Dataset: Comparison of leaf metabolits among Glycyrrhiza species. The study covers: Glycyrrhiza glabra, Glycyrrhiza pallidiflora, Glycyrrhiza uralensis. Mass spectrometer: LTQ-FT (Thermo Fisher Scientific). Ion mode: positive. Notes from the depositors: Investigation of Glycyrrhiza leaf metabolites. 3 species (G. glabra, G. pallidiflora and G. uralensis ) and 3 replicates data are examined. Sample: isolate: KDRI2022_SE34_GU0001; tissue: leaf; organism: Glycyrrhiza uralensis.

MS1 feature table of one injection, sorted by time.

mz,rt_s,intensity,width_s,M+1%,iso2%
305.583,1819,8.3e4,12,40,-
316.564,1819,4.1e4,15,-,-
203.723,1819,3.7e4,7,-,-
305.585,1819,3.5e4,14,24,-
933.194,1819,2.9e4,10,27,45
204.052,1819,1.8e4,7,-,-
203.715,1819,1.7e4,12,-,-
955.235,1821,2.9e4,11,50,-
1115.994,1821,1.7e4,11,-,-
635.149,1822,3.4e4,17,-,-
611.118,1822,3.3e4,6,-,-
467.119,1822,2.4e4,11,-,-
665.264,1824,9.4e4,9,19,-
345.572,1824,5.3e4,12,34,-
625.270,1824,3.1e4,11,-,-
1219.436,1824,2.5e4,18,-,-
660.308,1825,5.0e4,11,31,-
380.032,1825,4.9e4,17,-,-
695.114,1825,2.8e4,17,-,-
595.167,1825,2.5e4,9,-,-
799.158,1829,1.9e4,9,-,-
468.187,1832,4.1e4,10,21,-
473.142,1832,3.1e4,10,-,-
817.242,1832,3.1e4,9,40,-
469.182,1832,2.2e4,9,-,-
486.209,1832,2.1e4,10,-,-
491.164,1833,2.8e4,9,-,-
610.275,1833,1.8e4,47,-,-
943.272,1835,2.2e4,10,-,-
503.249,1836,6.1e4,12,27,-
543.242,1836,5.2e4,12,23,-
538.286,1836,1.8e4,12,-,-
540.244,1838,9.2e4,12,35,-
545.200,1838,8.6e4,12,27,-
433.101,1838,4.5e4,12,25,-
543.184,1838,3.8e4,12,24,45
377.041,1838,3.4e4,6,-,-
433.108,1838,3.0e4,12,-,-
1035.263,1838,1.7e4,9,-,-
503.191,1839,5.6e4,10,26,-
538.229,1839,4.6e4,12,26,30
641.172,1839,3.0e4,9,-,-
469.354,1842,1.9e4,32,-,-
767.167,1843,3.0e4,10,37,-
784.194,1843,1.9e4,9,38,-
497.200,1845,4.9e4,17,18,-
447.129,1845,2.9e4,12,-,-
482.244,1845,1.8e4,10,-,-
487.199,1846,2.6e4,12,15,-
429.212,1846,1.7e4,10,-,-
535.145,1848,3.9e4,11,-,-
799.158,1849,3.8e4,12,36,-
451.123,1849,2.4e4,7,-,-
380.032,1851,6.1e4,15,-,-
492.244,1851,4.8e4,20,-,-
473.202,1851,1.7e4,11,-,-
906.362,1854,5.2e4,11,40,-
911.317,1854,3.0e4,11,62,-
414.234,1856,1.9e4,9,-,-
419.189,1856,1.9e4,9,-,-
651.156,1858,2.9e4,9,51,-
512.177,1858,2.0e4,13,-,-
236.184,1860,1.8e4,28,-,-
309.998,1861,4.6e4,21,-,-
610.260,1861,2.5e4,92,-,-
380.032,1863,6.0e4,15,25,14
810.373,1863,3.1e4,93,-,-
811.920,1863,2.2e4,72,-,-
609.294,1863,1.9e4,78,-,-
457.111,1863,1.7e4,10,-,-
433.100,1869,7.3e4,11,21,-
455.095,1869,6.4e4,11,29,-
433.109,1869,5.0e4,11,12,12
610.275,1869,1.8e4,42,-,-
417.103,1870,2.3e4,10,-,-
216.553,1870,1.9e4,10,-,-
567.098,1873,5.1e4,10,17,-
589.080,1873,2.3e4,10,-,-
441.103,1876,2.0e4,6,-,-
469.354,1878,2.1e4,27,-,-
1029.273,1879,8.5e4,11,49,21
432.187,1879,2.5e4,13,-,-
437.142,1879,2.4e4,9,-,-
1051.255,1881,1.9e4,9,-,-
441.173,1883,4.2e4,16,-,-
815.153,1883,2.2e4,13,-,-
436.218,1885,4.9e4,18,24,-
611.288,1885,2.1e4,87,-,-
783.163,1887,3.5e4,10,44,-
811.419,1889,5.8e4,106,-,-
380.032,1889,5.8e4,25,22,-
810.901,1889,3.1e4,86,-,-
810.875,1889,2.7e4,89,20,-
519.242,1890,2.1e4,12,-,-
243.538,1892,2.2e4,10,-,-
293.055,1894,5.2e4,8,19,-
467.106,1894,3.9e4,11,-,-
747.248,1894,2.3e4,12,-,-
236.184,1894,2.1e4,22,-,-
487.079,1896,8.6e4,32,-,-
929.178,1896,4.5e4,25,53,-
243.542,1896,3.0e4,12,-,-
1073.377,1897,4.9e4,30,63,-
929.143,1897,4.6e4,26,-,-
232.547,1897,3.8e4,19,24,-
1189.362,1897,3.6e4,10,62,-
742.293,1897,3.3e4,11,40,-
545.202,1897,2.9e4,10,-,-
717.629,1897,1.7e4,7,-,-
379.039,1898,2.7e4,40,-,-
614.245,1898,2.7e4,8,-,-
619.200,1898,2.6e4,8,30,-
243.538,1898,2.4e4,22,-,-
465.077,1898,2.3e4,7,-,-
549.055,1898,2.2e4,17,-,-
1042.464,1898,1.8e4,14,121,-
293.055,1900,5.3e4,16,-,-
303.051,1901,6.7e4,10,26,-
271.188,1904,2.9e4,98,-,-
716.090,1904,2.0e4,27,66,-
949.678,1904,1.7e4,19,-,-
1081.245,1905,8.2e4,14,46,21
617.148,1905,6.4e4,12,32,-
475.575,1905,3.2e4,27,38,-
475.587,1905,2.8e4,27,31,-
449.108,1905,2.7e4,8,-,-
947.229,1905,2.0e4,19,-,-
476.088,1905,1.9e4,26,-,-
466.114,1907,9.4e4,15,10,35
948.173,1907,6.9e4,16,91,-
308.001,1907,5.5e4,56,13,-
1180.220,1907,4.3e4,11,98,-
952.163,1907,4.0e4,27,-,-
595.178,1907,3.6e4,14,18,49
232.545,1907,2.9e4,16,-,-
410.181,1907,2.7e4,12,-,-
495.114,1907,1.8e4,11,-,-
232.548,1908,9.1e4,15,22,-
465.116,1908,7.2e4,16,21,103
232.553,1908,6.9e4,10,21,-
380.032,1908,6.0e4,11,17,-
232.550,1908,4.6e4,15,41,-
359.131,1908,2.7e4,5,-,-
393.155,1908,2.0e4,11,-,-
1013.203,1908,1.8e4,12,62,-
595.142,1909,5.5e4,12,41,-
303.044,1909,4.7e4,14,-,-
1393.293,1909,4.1e4,12,76,33
946.227,1909,3.7e4,16,-,-
1059.262,1909,2.9e4,14,46,-
232.554,1909,2.3e4,16,29,-
1181.223,1911,2.9e4,19,-,-
930.147,1911,2.3e4,26,38,-
949.176,1912,3.0e4,25,-,-
475.590,1912,2.7e4,26,-,-
549.108,1912,1.8e4,15,-,-
716.113,1912,1.8e4,25,-,-
303.051,1913,7.5e4,7,-,-
354.176,1913,5.2e4,10,-,-
953.165,1913,1.8e4,25,-,-
359.131,1916,5.1e4,12,24,-
823.228,1916,4.5e4,10,31,-
487.215,1916,3.5e4,10,-,-
652.148,1916,3.3e4,8,61,-
243.543,1916,2.4e4,10,-,-
482.260,1916,2.1e4,8,-,-
420.099,1916,1.9e4,8,-,-
1042.463,1916,1.7e4,10,74,-
452.285,1918,2.7e4,6,-,-
907.395,1918,2.6e4,11,-,-
449.179,1918,2.2e4,10,-,-
311.995,1918,1.7e4,22,-,-
549.055,1919,1.7e4,8,-,-
417.248,1920,3.5e4,10,-,-
457.227,1920,2.1e4,9,-,-
1035.262,1920,2.1e4,6,39,-
932.377,1923,4.8e4,10,53,12
937.333,1923,4.6e4,9,45,-
377.042,1923,3.7e4,12,-,-
607.187,1923,3.7e4,10,29,10
309.999,1926,3.1e4,12,-,-
308.001,1929,5.5e4,35,-,-
685.198,1929,3.4e4,10,30,-
466.106,1929,2.5e4,7,-,-
609.218,1929,1.8e4,10,-,-
441.090,1931,8.0e4,10,18,-
520.077,1931,3.5e4,9,26,-
967.344,1931,3.1e4,15,49,-
271.188,1931,2.3e4,7,-,-
220.548,1931,2.3e4,10,-,-
220.552,1931,2.2e4,7,-,-
463.070,1931,1.8e4,9,-,-
463.079,1931,1.8e4,7,-,-
485.067,1931,1.7e4,9,-,-
962.388,1932,2.5e4,15,56,-
220.548,1932,2.2e4,10,-,-
379.039,1939,2.9e4,14,-,-
609.294,1939,2.2e4,55,28,87
377.042,1941,4.1e4,24,-,-
423.090,1943,3.4e4,9,-,-
